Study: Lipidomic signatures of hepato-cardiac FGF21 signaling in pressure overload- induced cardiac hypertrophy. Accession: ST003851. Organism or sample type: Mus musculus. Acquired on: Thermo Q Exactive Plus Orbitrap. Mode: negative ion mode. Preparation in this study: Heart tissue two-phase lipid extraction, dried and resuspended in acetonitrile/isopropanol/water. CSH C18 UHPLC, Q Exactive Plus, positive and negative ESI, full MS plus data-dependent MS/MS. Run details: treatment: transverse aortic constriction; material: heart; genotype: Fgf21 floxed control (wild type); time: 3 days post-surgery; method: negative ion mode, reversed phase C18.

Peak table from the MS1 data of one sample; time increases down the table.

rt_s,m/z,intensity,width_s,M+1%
553,173.0020,9.2e4,4,-
553,705.0393,8.2e4,5,-
553,617.0260,7.5e4,10,-
553,659.0364,6.8e4,6,-
553,597.0555,6.5e4,5,-
554,767.5437,3.0e5,14,-
554,553.0512,8.6e4,5,-
554,825.4592,7.4e4,4,-
554,1002.5236,7.4e4,8,-
554,689.0263,7.4e4,10,-
554,619.0418,7.0e4,8,-
554,202.9965,6.5e4,6,-
555,935.4323,9.7e4,7,-
555,272.9969,7.5e4,5,-
555,794.5713,2.7e5,13,-
555,968.5699,1.4e5,7,-
555,299.0163,8.7e4,11,-
555,844.5643,8.0e4,4,-
555,521.0069,7.9e4,5,-
555,649.0327,6.9e4,11,-
556,858.6042,2.6e5,11,-
556,381.0201,1.2e5,14,-
556,839.6000,8.5e4,13,-
556,507.0290,8.0e4,8,-
556,627.0288,7.0e4,10,-
556,913.5826,1.8e5,8,54
556,495.0289,1.0e5,15,-
556,499.0212,8.2e4,8,-
556,533.0062,7.4e4,6,-
557,795.5719,1.7e5,4,-
557,258.9008,6.5e4,8,-
558,936.4324,1.7e5,19,-
558,582.5304,1.0e5,5,-
558,555.0298,8.9e4,11,-
558,894.4724,8.5e4,4,-
558,541.0140,7.8e4,8,-
558,603.0286,6.9e4,8,-
559,790.8120,1.1e5,14,-
559,235.0031,1.0e5,13,-
559,445.0322,9.8e4,19,-
559,152.9954,9.5e4,8,-
559,513.0192,8.4e4,39,-
560,833.6025,3.0e5,11,-
560,248.9991,9.1e4,5,-
560,633.0363,7.7e4,8,-
560,889.5811,1.4e5,9,-
560,437.0234,1.3e5,7,-
561,795.5732,2.3e5,4,-
561,786.5476,1.4e5,9,-
561,187.0965,8.5e4,20,-
562,789.8150,2.1e5,12,-
562,777.5671,1.2e5,8,-
562,619.0420,1.0e5,6,-
562,889.4756,2.9e5,7,-
562,934.4304,1.3e5,13,-
562,197.7628,1.2e5,8,-
563,791.2730,2.2e5,9,52
563,267.0100,1.3e5,16,-
563,339.2005,8.8e4,10,-
563,802.6181,1.4e5,12,-
564,938.4715,2.3e5,21,-
564,527.0353,1.2e5,21,-
565,617.0262,9.4e4,4,-
565,883.6189,2.7e5,12,-
565,601.0312,8.7e4,70,-
566,631.0418,7.3e4,14,-
566,419.2576,1.4e5,17,-
566,675.0474,7.5e4,8,-
567,772.5313,1.4e5,11,-
567,545.0258,1.1e5,4,-
567,152.9945,9.4e4,5,-
567,495.0289,8.3e4,30,-
567,331.0228,7.4e4,11,-
568,875.4761,2.4e5,5,-
568,917.4846,1.7e5,4,-
568,258.9009,1.1e5,12,-
568,453.0187,9.7e4,53,-
568,201.8582,9.3e4,10,-
568,391.2267,6.5e4,25,-
569,916.4819,1.8e5,5,-
569,218.9878,9.9e4,3,-
569,477.0381,7.2e4,17,-
569,595.0231,7.0e4,14,-
569,471.0090,7.0e4,65,-
569,235.0032,6.5e4,4,-
569,858.5279,1.8e5,21,-
569,413.0260,1.0e5,4,-
569,700.5307,9.6e4,8,-
569,171.0189,7.6e4,20,-
569,181.0860,7.2e4,35,-
569,609.0388,7.1e4,54,-
569,267.0100,6.6e4,8,-
570,848.4559,1.3e5,6,68
570,850.5619,1.2e5,30,-
570,941.4731,1.1e5,12,-
570,746.7137,9.2e4,7,73
570,212.9972,8.4e4,6,-
570,503.0158,7.2e4,191,-
570,399.0104,6.9e4,16,-
570,299.0164,6.7e4,6,-
570,609.0556,6.7e4,3,-
570,623.0542,6.6e4,15,-
571,736.5302,2.1e5,9,-
571,853.6454,1.9e5,10,-
571,212.9102,1.3e5,9,-
571,230.9882,8.6e4,6,-
571,152.9958,8.3e4,7,-
571,289.0118,7.4e4,14,-
571,257.0049,6.7e4,6,-
571,266.9900,6.7e4,63,-
571,185.0022,6.4e4,35,-
571,381.0199,1.1e5,11,-
571,315.0079,7.5e4,37,-
571,274.9961,6.8e4,60,-
571,527.0155,6.6e4,41,-
571,425.0262,6.4e4,14,-
572,465.0183,1.0e5,69,-
572,676.5143,8.9e4,7,-
572,344.9986,6.7e4,30,-
572,722.5041,2.6e5,7,50
572,625.5170,1.0e5,7,-
572,737.5331,8.9e4,10,-
572,481.0133,8.6e4,53,-
572,630.5148,7.3e4,7,-
574,906.6244,8.9e4,12,67
574,834.5308,8.2e4,10,-
575,892.6090,2.8e5,13,54
575,222.9995,1.2e5,65,-
575,417.0174,7.7e4,29,-
575,477.0184,7.0e4,34,-
575,411.0103,6.8e4,20,-
575,233.0040,1.5e5,324,-
575,152.9956,9.5e4,3,-
575,467.0145,6.7e4,36,-
575,495.0094,6.6e4,34,-
575,509.0443,6.5e4,12,-
576,772.5962,1.0e5,8,-
576,204.9887,8.6e4,64,-
576,303.0076,7.5e4,60,-
576,505.0119,7.4e4,61,-
576,459.0279,7.4e4,31,-
576,433.0487,7.2e4,32,-
577,726.5468,8.9e4,7,60
577,230.9881,8.9e4,6,-
577,763.5495,8.7e4,11,-
577,695.5048,8.3e4,11,-
577,615.0464,7.2e4,68,-
577,768.5475,6.6e4,4,-
577,673.0513,6.6e4,14,-
577,897.4594,9.9e4,10,50
577,565.0490,7.4e4,225,-
577,539.0351,7.2e4,51,-
577,358.9957,6.6e4,70,-
578,792.5778,1.4e5,14,48
578,152.9958,1.2e5,6,-
579,762.5457,1.7e5,10,-
579,839.6010,1.1e5,11,-
579,351.0459,6.7e4,12,-
579,471.0277,6.6e4,7,-
579,245.0043,8.1e4,13,-
579,657.0570,6.8e4,65,-
579,244.9853,6.4e4,28,-
580,173.9251,2.7e5,6,-
580,231.9313,2.0e5,3,-
580,187.9773,1.8e5,8,-
580,180.9724,1.2e5,18,-
580,230.9882,7.8e4,6,-
580,178.9768,7.6e4,23,-
580,187.9409,7.0e4,10,-
580,164.9958,6.9e4,31,-
581,162.8923,1.4e5,27,-
581,160.8915,1.1e5,24,-
581,257.0053,1.1e5,23,-
581,746.5143,9.7e4,27,69
581,332.9986,9.1e4,62,-
581,156.8937,8.8e4,24,-
581,202.9389,8.0e4,30,-
581,517.0311,7.9e4,30,-
581,559.0219,7.6e4,223,-
581,183.0065,7.1e4,39,-
581,164.8944,6.7e4,18,-
581,171.0064,6.6e4,30,-
581,838.5976,1.7e5,14,-
581,899.5840,9.6e4,16,-
581,391.0025,8.5e4,43,-
581,435.0080,6.6e4,30,-
582,226.9944,1.5e5,32,-
582,335.0143,8.5e4,65,-
582,216.9924,7.4e4,37,-
582,347.0142,6.7e4,21,-
583,291.0076,1.5e5,33,-
583,497.0248,9.4e4,39,-
583,356.9996,9.1e4,33,-
583,515.0518,8.4e4,62,-
583,944.5704,2.3e5,16,56
583,978.5239,2.0e5,18,-
583,778.5408,1.9e5,12,64
583,351.0092,1.3e5,37,-
583,245.0043,1.0e5,9,-
583,515.0152,8.6e4,308,-
